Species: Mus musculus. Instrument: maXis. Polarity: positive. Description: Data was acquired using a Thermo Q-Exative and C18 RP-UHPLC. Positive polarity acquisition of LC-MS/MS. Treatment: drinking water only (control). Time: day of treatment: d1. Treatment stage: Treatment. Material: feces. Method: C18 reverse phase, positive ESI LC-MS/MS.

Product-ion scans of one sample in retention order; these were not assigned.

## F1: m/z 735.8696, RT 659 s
175.143: 2,
380.267: 3,
389.271: 3,
409.285: 3,
424.284: 3,
438.311: 3,
453.316: 3,
482.332: 3,
525.379: 2,
525.870: 3,
686.834: 13,
687.169: 19,
687.501: 15,
687.833: 8,
688.168: 2,
688.510: 3,
733.504: 3,
735.869: 100

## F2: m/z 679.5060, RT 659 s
175.143: 28,
351.245: 45,
380.268: 28,
380.766: 27,
389.269: 41,
409.286: 79,
409.793: 28,
438.308: 100,
438.808: 43,
447.314: 61,
467.331: 80,
467.834: 29,
496.355: 42,
496.862: 28,
505.362: 33,
525.376: 53,
525.882: 36,
554.896: 25

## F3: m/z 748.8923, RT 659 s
117.097: 21,
175.143: 26,
380.260: 25,
388.259: 37,
389.268: 30,
395.267: 18,
405.267: 19,
446.308: 28,
475.331: 18,
475.831: 23,
505.361: 19,
562.400: 29,
701.510: 68,
701.847: 100,
702.178: 78,
702.513: 23,
702.844: 17,
737.539: 23

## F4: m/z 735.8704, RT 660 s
419.285: 2,
424.792: 2,
438.311: 2,
496.364: 2,
511.366: 3,
511.861: 2,
525.378: 2,
569.405: 2,
651.453: 2,
679.499: 2,
686.834: 6,
687.170: 9,
687.501: 13,
687.833: 4,
688.173: 3,
688.506: 2,
709.509: 2,
735.872: 100

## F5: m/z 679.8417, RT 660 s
117.097: 30,
175.141: 30,
313.214: 43,
351.240: 43,
380.263: 87,
389.271: 62,
409.286: 100,
409.790: 31,
438.312: 74,
438.814: 40,
447.313: 56,
467.331: 80,
467.833: 39,
496.351: 87,
505.363: 37,
525.375: 34,
525.878: 31,
554.401: 34

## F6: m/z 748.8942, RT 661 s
175.143: 32,
344.236: 22,
351.242: 27,
388.260: 27,
389.267: 25,
402.280: 41,
438.308: 25,
447.312: 34,
467.329: 27,
475.328: 22,
475.832: 24,
504.351: 29,
505.359: 27,
701.514: 47,
701.848: 100,
702.183: 63,
702.509: 50,
745.537: 26

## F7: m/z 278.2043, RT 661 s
91.058: 30,
103.061: 21,
105.075: 29,
117.076: 82,
129.077: 35,
155.091: 23,
178.086: 42,
179.093: 33,
191.095: 80,
192.098: 24,
203.095: 30,
204.105: 30,
205.113: 54,
217.112: 29,
218.122: 35,
219.122: 22,
233.146: 100,
278.201: 37

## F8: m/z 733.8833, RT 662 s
175.142: 11,
389.267: 14,
395.272: 16,
419.284: 12,
424.291: 20,
431.305: 11,
438.315: 14,
447.309: 18,
482.838: 11,
496.353: 13,
511.356: 17,
583.912: 11,
621.446: 15,
686.833: 100,
687.166: 94,
687.502: 74,
687.837: 27,
688.171: 17

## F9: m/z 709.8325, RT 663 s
117.094: 6,
380.258: 10,
438.309: 6,
447.314: 8,
686.835: 90,
687.170: 100,
687.502: 60,
687.834: 45,
687.917: 7,
688.174: 11,
688.503: 8,
705.843: 6,
706.180: 10,
706.511: 13,
706.857: 17,
707.521: 9,
707.869: 6,
708.244: 6

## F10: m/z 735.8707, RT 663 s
361.237: 1,
366.250: 2,
419.279: 1,
424.293: 1,
438.307: 2,
447.316: 1,
453.315: 1,
467.330: 1,
511.364: 2,
569.401: 1,
686.833: 5,
687.168: 5,
687.502: 6,
687.838: 2,
688.166: 1,
733.267: 1,
733.515: 2,
735.870: 100

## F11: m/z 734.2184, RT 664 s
117.095: 15,
366.249: 10,
380.265: 10,
395.768: 10,
409.286: 16,
424.299: 13,
438.309: 14,
447.314: 17,
453.813: 13,
482.340: 12,
511.355: 18,
569.398: 12,
679.486: 10,
686.832: 100,
687.169: 82,
687.503: 59,
687.837: 30,
688.167: 10

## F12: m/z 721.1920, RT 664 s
99.085: 2,
115.080: 3,
389.268: 2,
409.286: 2,
460.329: 2,
467.331: 3,
496.862: 2,
518.373: 2,
518.857: 2,
679.502: 2,
685.989: 2,
701.514: 6,
701.842: 2,
702.180: 4,
702.516: 2,
718.768: 2,
719.014: 3,
721.195: 100

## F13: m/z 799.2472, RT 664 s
179.126: 5,
447.313: 7,
467.333: 6,
490.837: 5,
686.833: 14,
687.185: 6,
687.507: 8,
687.826: 5,
735.195: 5,
735.540: 4,
735.869: 5,
736.200: 7,
750.213: 10,
750.543: 15,
750.878: 8,
751.219: 6,
781.558: 5,
799.245: 100

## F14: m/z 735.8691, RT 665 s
366.245: 1,
371.259: 1,
380.257: 1,
424.797: 1,
453.315: 2,
453.815: 1,
467.332: 1,
482.335: 2,
540.383: 1,
569.402: 1,
569.901: 1,
686.829: 3,
687.168: 7,
687.500: 4,
687.835: 3,
733.273: 2,
733.521: 1,
735.870: 100

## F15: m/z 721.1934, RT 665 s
117.095: 2,
137.115: 3,
175.142: 2,
342.235: 3,
375.255: 3,
393.766: 2,
438.303: 3,
447.314: 2,
461.320: 2,
489.343: 2,
496.349: 2,
549.386: 2,
689.483: 2,
701.832: 2,
715.862: 2,
715.974: 2,
719.262: 2,
721.195: 100

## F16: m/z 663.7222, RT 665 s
99.084: 7,
155.105: 7,
158.975: 8,
216.183: 7,
308.302: 11,
363.202: 8,
374.252: 10,
388.256: 9,
393.233: 8,
431.283: 10,
496.346: 7,
527.107: 7,
582.413: 7,
591.419: 8,
623.098: 7,
627.427: 8,
661.501: 8,
663.723: 100

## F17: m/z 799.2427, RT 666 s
87.048: 7,
351.236: 8,
389.266: 7,
409.286: 6,
461.815: 6,
468.328: 6,
548.378: 7,
621.456: 8,
686.831: 8,
687.174: 10,
687.507: 6,
688.180: 7,
735.865: 9,
750.214: 10,
750.544: 7,
750.871: 15,
751.209: 6,
799.244: 100

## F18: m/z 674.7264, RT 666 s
87.045: 13,
117.098: 15,
157.132: 13,
175.145: 11,
389.290: 10,
409.285: 14,
447.309: 24,
495.855: 12,
505.359: 19,
506.363: 13,
513.022: 10,
554.397: 11,
563.405: 20,
591.917: 14,
621.439: 11,
638.948: 11,
648.678: 11,
674.732: 100

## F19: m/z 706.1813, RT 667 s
186.134: 4,
342.236: 4,
380.262: 8,
390.279: 4,
409.295: 6,
438.312: 5,
467.335: 6,
496.851: 4,
563.401: 6,
621.463: 4,
680.492: 4,
686.834: 15,
687.165: 23,
687.501: 11,
687.838: 3,
702.856: 6,
704.274: 4,
706.180: 100

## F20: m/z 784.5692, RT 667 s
191.139: 3,
381.257: 3,
405.269: 2,
410.277: 2,
526.367: 2,
569.896: 3,
686.836: 3,
687.156: 2,
720.844: 4,
721.188: 3,
735.528: 9,
735.871: 8,
736.201: 12,
736.532: 7,
736.870: 7,
737.191: 4,
741.547: 2,
784.568: 100

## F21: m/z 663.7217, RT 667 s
137.117: 7,
158.973: 10,
230.145: 8,
239.156: 8,
388.775: 7,
403.267: 14,
447.299: 11,
467.382: 9,
476.342: 8,
487.356: 12,
511.344: 9,
527.372: 9,
563.379: 8,
569.911: 11,
592.919: 8,
639.441: 9,
660.777: 7,
663.720: 100

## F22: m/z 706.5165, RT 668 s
313.218: 2,
322.217: 3,
389.265: 2,
409.283: 3,
437.301: 2,
438.314: 3,
447.318: 4,
467.334: 3,
496.348: 4,
496.860: 3,
505.366: 2,
612.942: 3,
621.449: 3,
679.490: 3,
686.831: 7,
687.170: 10,
687.501: 4,
706.519: 100

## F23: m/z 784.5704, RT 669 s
89.062: 4,
117.098: 3,
333.204: 3,
395.267: 3,
402.267: 3,
410.277: 3,
417.787: 3,
459.819: 3,
497.345: 4,
526.367: 4,
620.458: 3,
686.839: 3,
735.542: 4,
735.871: 16,
736.200: 11,
736.554: 4,
750.554: 3,
784.569: 100

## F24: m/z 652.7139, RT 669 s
99.084: 7,
213.020: 9,
303.192: 10,
357.745: 7,
361.242: 12,
396.267: 10,
403.253: 8,
406.936: 7,
420.942: 7,
432.286: 9,
459.307: 8,
468.810: 8,
504.699: 7,
549.393: 9,
609.404: 7,
616.921: 7,
649.478: 7,
652.712: 100

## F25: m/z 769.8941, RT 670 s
117.097: 3,
194.131: 6,
359.747: 3,
366.250: 3,
389.263: 4,
438.308: 3,
467.330: 3,
467.826: 3,
686.826: 4,
706.851: 3,
720.858: 11,
721.189: 17,
721.529: 21,
721.860: 9,
722.208: 5,
722.524: 4,
750.558: 4,
769.894: 100

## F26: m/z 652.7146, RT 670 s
186.133: 8,
227.031: 8,
289.020: 8,
315.218: 8,
344.233: 8,
373.262: 8,
377.227: 10,
381.754: 8,
388.768: 7,
411.269: 8,
446.317: 8,
460.829: 9,
476.338: 8,
504.354: 13,
576.904: 8,
645.316: 9,
649.190: 9,
652.715: 100

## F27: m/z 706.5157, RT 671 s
117.097: 2,
186.134: 2,
371.258: 2,
380.262: 2,
389.267: 2,
409.288: 2,
438.313: 2,
438.808: 1,
447.312: 2,
467.328: 2,
496.356: 3,
505.354: 2,
525.374: 1,
554.898: 1,
621.448: 1,
679.487: 3,
686.829: 2,
706.517: 100

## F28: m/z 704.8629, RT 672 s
117.096: 54,
186.132: 49,
331.225: 41,
351.244: 38,
371.257: 32,
380.264: 41,
389.269: 40,
409.288: 57,
438.308: 100,
447.310: 38,
467.327: 79,
467.832: 40,
496.353: 66,
505.356: 54,
525.376: 46,
563.402: 54,
621.446: 57,
679.491: 47

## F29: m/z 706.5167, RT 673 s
117.096: 1,
313.216: 1,
380.265: 2,
389.271: 2,
409.288: 2,
438.309: 2,
438.808: 2,
447.313: 2,
467.333: 1,
467.836: 2,
496.351: 2,
505.359: 2,
525.372: 2,
554.393: 1,
563.403: 1,
621.446: 1,
679.492: 2,
706.518: 100

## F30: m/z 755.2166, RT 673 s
373.258: 4,
395.273: 4,
409.277: 4,
482.843: 4,
511.361: 4,
598.425: 4,
706.183: 12,
706.516: 36,
706.849: 28,
707.182: 12,
707.521: 6,
707.854: 4,
709.497: 5,
735.522: 4,
735.864: 5,
737.537: 4,
752.217: 4,
755.216: 100

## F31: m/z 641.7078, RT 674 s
135.011: 19,
163.005: 45,
255.070: 17,
313.208: 16,
327.247: 22,
371.926: 18,
396.286: 17,
464.318: 17,
496.368: 29,
520.360: 17,
540.879: 21,
547.897: 19,
563.372: 29,
577.415: 24,
621.416: 17,
625.894: 18,
639.394: 22,
641.707: 100

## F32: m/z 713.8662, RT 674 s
117.094: 59,
157.129: 50,
351.241: 65,
375.255: 56,
402.277: 51,
431.300: 76,
438.308: 100,
438.811: 51,
447.311: 63,
467.329: 74,
487.347: 58,
489.347: 44,
491.338: 59,
496.345: 51,
496.858: 52,
525.379: 44,
711.509: 51,
711.852: 44

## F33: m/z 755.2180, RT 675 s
158.972: 2,
424.294: 2,
438.308: 2,
453.823: 2,
482.336: 2,
496.357: 2,
505.356: 2,
511.359: 3,
511.855: 2,
554.410: 2,
706.182: 11,
706.520: 21,
706.851: 19,
707.186: 9,
707.516: 8,
707.844: 3,
735.865: 2,
755.216: 100

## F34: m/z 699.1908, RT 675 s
117.095: 33,
175.143: 35,
233.185: 39,
351.242: 48,
380.265: 56,
409.284: 66,
409.795: 50,
437.798: 45,
438.309: 52,
438.808: 57,
447.315: 68,
467.329: 100,
467.833: 34,
487.346: 32,
496.353: 60,
496.858: 49,
505.358: 58,
525.375: 67

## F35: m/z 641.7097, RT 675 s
108.090: 21,
133.097: 12,
158.976: 15,
336.222: 11,
388.776: 13,
389.247: 11,
447.301: 19,
450.978: 13,
454.981: 14,
461.331: 16,
461.838: 11,
512.359: 11,
526.366: 11,
534.361: 17,
541.374: 15,
582.923: 13,
639.438: 13,
641.709: 100

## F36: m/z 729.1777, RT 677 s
99.087: 5,
255.168: 4,
289.003: 4,
347.153: 4,
424.289: 5,
688.979: 4,
705.722: 4,
706.181: 96,
706.451: 4,
706.514: 100,
706.849: 66,
707.182: 31,
707.517: 13,
707.854: 5,
714.018: 4,
726.200: 5,
726.526: 6,
726.858: 4

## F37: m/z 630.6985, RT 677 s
90.982: 14,
190.907: 18,
338.221: 11,
359.028: 12,
373.258: 12,
381.251: 11,
381.752: 11,
387.107: 11,
425.206: 13,
435.305: 11,
461.307: 11,
475.331: 15,
511.878: 11,
577.916: 17,
583.937: 12,
627.691: 12,
628.812: 19,
630.696: 100

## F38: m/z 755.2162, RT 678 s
186.132: 2,
205.153: 2,
395.264: 2,
438.306: 2,
438.815: 2,
467.328: 3,
482.336: 5,
482.834: 2,
491.341: 2,
496.355: 3,
510.350: 2,
569.905: 2,
706.186: 12,
706.517: 11,
706.848: 10,
707.182: 4,
707.523: 2,
755.218: 100

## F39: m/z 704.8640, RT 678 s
117.097: 42,
186.132: 40,
313.213: 40,
380.264: 56,
389.269: 59,
409.286: 100,
409.786: 43,
438.310: 66,
438.809: 44,
447.316: 56,
467.328: 63,
496.353: 74,
496.854: 41,
505.359: 52,
525.376: 57,
563.403: 40,
621.445: 52,
679.496: 46

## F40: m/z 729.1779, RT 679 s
137.124: 6,
163.012: 5,
664.366: 6,
704.912: 5,
705.848: 8,
706.182: 99,
706.514: 98,
706.598: 5,
706.646: 6,
706.851: 100,
707.186: 37,
707.518: 14,
711.249: 5,
724.461: 5,
725.528: 14,
725.865: 21,
726.202: 14,
726.519: 8

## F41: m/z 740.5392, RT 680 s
115.080: 3,
117.096: 4,
186.129: 4,
351.238: 5,
402.777: 5,
409.283: 9,
431.307: 4,
460.315: 4,
496.857: 4,
576.402: 4,
604.940: 4,
706.526: 4,
720.852: 5,
720.862: 4,
721.189: 7,
721.530: 7,
721.854: 5,
740.540: 100

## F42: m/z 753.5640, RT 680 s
117.095: 22,
175.142: 13,
201.137: 11,
380.764: 9,
419.280: 10,
438.314: 17,
453.316: 11,
453.813: 9,
467.335: 16,
482.337: 10,
511.366: 9,
569.404: 12,
679.490: 16,
706.182: 74,
706.514: 100,
706.849: 92,
707.186: 28,
707.841: 11

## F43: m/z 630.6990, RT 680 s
181.213: 13,
235.172: 12,
301.184: 13,
329.258: 16,
374.242: 16,
380.257: 13,
396.658: 13,
432.307: 12,
439.300: 14,
469.989: 14,
487.343: 12,
490.336: 15,
525.866: 14,
535.350: 12,
547.362: 20,
577.395: 24,
628.847: 17,
630.701: 100

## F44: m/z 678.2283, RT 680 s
187.118: 12,
352.735: 11,
383.922: 11,
388.258: 11,
409.291: 18,
443.162: 13,
446.302: 17,
447.301: 15,
497.369: 14,
520.850: 11,
526.370: 11,
533.384: 11,
540.386: 11,
554.384: 11,
622.427: 10,
653.443: 12,
659.962: 11,
678.230: 100

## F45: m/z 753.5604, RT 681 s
361.237: 20,
366.239: 10,
424.289: 13,
438.304: 9,
447.315: 10,
467.834: 12,
482.330: 19,
496.341: 11,
525.375: 16,
540.380: 10,
569.401: 11,
706.178: 100,
706.510: 96,
706.847: 63,
707.178: 27,
707.498: 13,
736.507: 9,
750.544: 9

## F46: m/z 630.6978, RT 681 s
90.985: 19,
96.928: 18,
158.971: 21,
208.006: 14,
221.049: 14,
323.879: 14,
381.257: 16,
432.793: 14,
438.317: 15,
454.833: 15,
461.313: 14,
496.819: 15,
512.335: 14,
539.865: 15,
580.918: 14,
583.430: 19,
621.478: 14,
630.692: 100

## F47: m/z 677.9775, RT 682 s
115.090: 15,
166.097: 15,
325.663: 15,
343.238: 18,
345.237: 17,
410.184: 15,
412.967: 16,
422.278: 18,
441.651: 15,
444.300: 17,
460.327: 21,
475.320: 20,
511.354: 22,
526.867: 16,
592.388: 15,
600.740: 15,
676.145: 20,
677.974: 100

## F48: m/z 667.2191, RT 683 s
166.133: 8,
294.954: 9,
331.700: 9,
388.256: 10,
395.759: 8,
417.276: 9,
425.286: 14,
439.307: 8,
525.353: 13,
526.371: 9,
533.055: 9,
598.437: 10,
623.422: 8,
636.454: 11,
641.827: 10,
653.447: 8,
665.465: 8,
667.221: 100

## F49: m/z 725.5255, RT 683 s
373.255: 6,
409.287: 7,
409.791: 5,
447.309: 6,
487.345: 5,
496.355: 5,
621.439: 6,
689.221: 5,
706.177: 36,
706.512: 20,
706.849: 18,
707.186: 6,
711.494: 6,
721.510: 6,
721.848: 5,
722.011: 5,
722.193: 6,
725.526: 100

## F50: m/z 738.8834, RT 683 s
380.266: 72,
409.280: 65,
431.293: 74,
433.292: 48,
438.307: 44,
447.311: 66,
460.822: 70,
467.329: 52,
489.337: 43,
505.357: 58,
518.367: 44,
576.396: 47,
607.428: 47,
735.530: 58,
735.869: 63,
736.514: 53,
736.777: 100,
737.010: 80

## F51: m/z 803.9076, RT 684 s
157.126: 5,
158.971: 5,
410.271: 5,
422.290: 4,
439.313: 5,
511.390: 5,
642.452: 6,
706.519: 5,
706.855: 5,
724.185: 4,
740.195: 6,
754.522: 5,
754.876: 20,
755.219: 16,
755.549: 19,
755.874: 12,
756.206: 9,
803.912: 100

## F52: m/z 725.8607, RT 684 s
157.130: 4,
351.243: 2,
389.269: 3,
409.284: 2,
438.307: 4,
447.312: 4,
467.335: 3,
467.827: 3,
524.357: 3,
525.371: 4,
563.398: 3,
583.924: 3,
621.441: 3,
679.491: 3,
706.181: 9,
706.511: 6,
706.844: 7,
725.862: 100

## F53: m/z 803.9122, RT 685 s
115.083: 4,
186.135: 3,
215.166: 4,
331.220: 4,
438.297: 4,
706.164: 5,
707.506: 4,
725.522: 3,
740.199: 4,
740.523: 3,
754.882: 4,
755.210: 12,
755.550: 8,
755.878: 5,
755.947: 4,
756.222: 5,
798.378: 3,
803.913: 100

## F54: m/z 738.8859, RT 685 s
175.142: 89,
179.124: 73,
351.240: 71,
380.264: 80,
389.269: 100,
409.281: 82,
431.801: 74,
447.312: 78,
460.316: 89,
467.330: 76,
489.341: 83,
489.835: 89,
496.855: 85,
505.362: 72,
525.869: 82,
547.373: 93,
736.512: 77,
737.017: 89

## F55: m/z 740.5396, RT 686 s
117.093: 2,
186.130: 1,
313.208: 2,
342.238: 1,
375.254: 2,
402.273: 1,
409.290: 2,
409.781: 1,
431.298: 2,
438.306: 3,
447.311: 2,
460.819: 1,
489.843: 2,
496.351: 2,
665.474: 1,
723.519: 2,
737.532: 2,
740.539: 100

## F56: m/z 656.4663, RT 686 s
350.236: 16,
387.269: 23,
424.291: 17,
425.778: 15,
439.288: 15,
453.304: 20,
460.311: 15,
475.336: 37,
487.850: 16,
490.339: 15,
533.865: 16,
539.870: 16,
599.163: 18,
612.403: 15,
623.431: 16,
634.957: 16,
653.967: 18,
656.467: 100

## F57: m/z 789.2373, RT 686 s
186.118: 5,
446.299: 6,
447.305: 6,
474.325: 6,
504.839: 5,
562.378: 6,
591.430: 7,
598.418: 8,
725.495: 6,
726.201: 6,
734.683: 5,
740.200: 14,
740.538: 31,
740.873: 21,
741.204: 23,
741.538: 5,
741.870: 8,
789.238: 100

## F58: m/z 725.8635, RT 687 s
215.153: 1,
351.241: 1,
380.260: 3,
389.270: 2,
409.287: 3,
409.784: 1,
438.306: 1,
447.316: 2,
467.329: 3,
467.833: 2,
496.349: 2,
496.853: 2,
525.378: 2,
525.883: 2,
679.490: 2,
706.181: 1,
706.514: 2,
725.863: 100

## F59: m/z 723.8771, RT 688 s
186.133: 50,
233.187: 41,
313.216: 44,
380.262: 99,
389.270: 69,
409.286: 100,
438.310: 76,
438.813: 60,
447.318: 66,
467.333: 82,
467.832: 52,
496.850: 56,
505.353: 43,
525.375: 41,
583.921: 43,
621.447: 44,
721.186: 83,
721.857: 47

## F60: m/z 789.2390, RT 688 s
321.220: 4,
409.290: 4,
452.117: 4,
453.809: 4,
460.316: 4,
467.333: 5,
511.846: 4,
724.845: 4,
725.525: 6,
725.870: 4,
740.205: 11,
740.540: 23,
740.876: 24,
741.210: 12,
741.549: 7,
741.866: 4,
753.529: 4,
789.240: 100

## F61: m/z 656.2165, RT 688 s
147.080: 15,
255.069: 11,
331.230: 11,
369.018: 11,
369.254: 11,
424.935: 10,
433.301: 11,
437.301: 10,
475.314: 11,
511.860: 10,
525.355: 14,
526.347: 10,
548.371: 10,
592.919: 11,
620.429: 11,
627.952: 14,
652.952: 12,
656.218: 100

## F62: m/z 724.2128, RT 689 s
157.110: 50,
351.242: 68,
371.254: 43,
380.263: 100,
389.266: 74,
409.286: 92,
438.310: 52,
438.809: 39,
447.315: 83,
467.330: 55,
496.349: 62,
496.854: 47,
505.356: 60,
525.375: 51,
554.899: 36,
563.401: 54,
621.449: 68,
679.491: 41

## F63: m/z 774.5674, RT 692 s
357.757: 4,
361.240: 4,
438.310: 4,
447.317: 4,
453.318: 4,
453.824: 4,
467.325: 5,
496.349: 4,
511.362: 4,
540.382: 4,
540.891: 4,
725.536: 25,
725.594: 4,
725.864: 32,
726.201: 28,
726.539: 18,
726.872: 9,
774.567: 100

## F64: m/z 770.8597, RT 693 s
395.776: 8,
419.289: 7,
453.312: 9,
454.320: 7,
467.830: 7,
496.853: 8,
569.398: 9,
569.908: 7,
583.937: 7,
725.536: 61,
725.718: 8,
725.866: 100,
726.065: 8,
726.202: 66,
726.535: 28,
726.867: 18,
727.207: 9,
737.542: 10

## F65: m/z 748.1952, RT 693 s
295.109: 5,
374.255: 6,
578.411: 5,
667.730: 5,
678.235: 6,
704.237: 6,
706.530: 7,
725.538: 64,
725.665: 5,
725.867: 100,
726.202: 58,
726.533: 34,
726.794: 5,
726.869: 29,
744.208: 6,
744.872: 11,
745.210: 12,
745.549: 8

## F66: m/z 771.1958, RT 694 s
395.775: 8,
409.290: 6,
424.294: 9,
448.313: 6,
453.323: 8,
467.331: 13,
482.847: 6,
488.839: 7,
496.355: 7,
525.376: 6,
569.420: 6,
627.953: 6,
725.532: 100,
725.867: 90,
726.200: 52,
726.532: 19,
726.880: 12,
727.240: 9

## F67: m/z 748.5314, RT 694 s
374.255: 6,
556.388: 7,
656.482: 7,
703.511: 7,
725.534: 83,
725.695: 8,
725.866: 100,
726.074: 8,
726.113: 7,
726.200: 82,
726.536: 42,
726.873: 18,
727.011: 9,
727.205: 16,
744.878: 7,
745.209: 11,
745.560: 13,
745.921: 10

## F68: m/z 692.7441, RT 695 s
195.119: 13,
209.142: 12,
255.087: 11,
409.270: 11,
461.824: 13,
476.323: 11,
484.353: 12,
519.026: 14,
526.366: 15,
595.422: 12,
640.726: 12,
648.134: 11,
655.962: 12,
656.466: 20,
686.988: 17,
689.230: 11,
690.467: 12,
692.746: 100

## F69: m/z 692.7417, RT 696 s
133.004: 14,
239.087: 14,
294.961: 13,
431.286: 18,
460.341: 15,
461.316: 14,
468.395: 14,
468.832: 13,
480.655: 12,
518.361: 12,
527.352: 13,
599.382: 13,
628.427: 15,
639.424: 15,
678.215: 14,
689.695: 13,
689.773: 13,
692.740: 100

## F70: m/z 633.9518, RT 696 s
148.986: 12,
158.971: 25,
169.976: 14,
195.983: 11,
215.192: 12,
226.959: 13,
296.201: 11,
328.227: 13,
372.743: 11,
496.850: 21,
507.389: 11,
517.266: 11,
519.199: 11,
533.364: 13,
595.558: 11,
605.423: 15,
630.602: 13,
633.954: 100

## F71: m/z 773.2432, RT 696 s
366.756: 7,
373.261: 7,
380.265: 7,
402.268: 8,
409.284: 7,
438.810: 8,
453.817: 10,
467.328: 7,
467.842: 8,
482.327: 7,
511.354: 7,
540.385: 9,
725.525: 85,
725.861: 100,
726.196: 63,
726.528: 40,
727.199: 7,
727.533: 7

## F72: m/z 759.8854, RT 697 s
108.091: 8,
175.144: 5,
382.932: 4,
409.281: 5,
459.394: 4,
496.850: 5,
518.880: 5,
554.391: 6,
574.911: 5,
597.407: 4,
725.752: 4,
737.537: 5,
740.206: 6,
740.540: 8,
740.877: 6,
741.193: 7,
749.548: 5,
759.883: 100

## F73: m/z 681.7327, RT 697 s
241.018: 16,
327.247: 13,
351.224: 12,
417.278: 19,
454.308: 15,
474.323: 14,
489.326: 12,
504.852: 14,
548.872: 12,
591.421: 13,
609.101: 14,
612.929: 12,
620.951: 14,
677.417: 16,
678.219: 25,
678.821: 16,
678.984: 16,
681.732: 100

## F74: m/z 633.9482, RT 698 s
117.097: 21,
158.970: 14,
175.141: 11,
189.015: 12,
295.096: 12,
308.227: 12,
358.198: 11,
359.235: 15,
380.268: 13,
389.258: 17,
417.277: 16,
429.303: 15,
438.303: 11,
461.318: 11,
461.676: 11,
464.328: 11,
574.431: 11,
633.954: 100
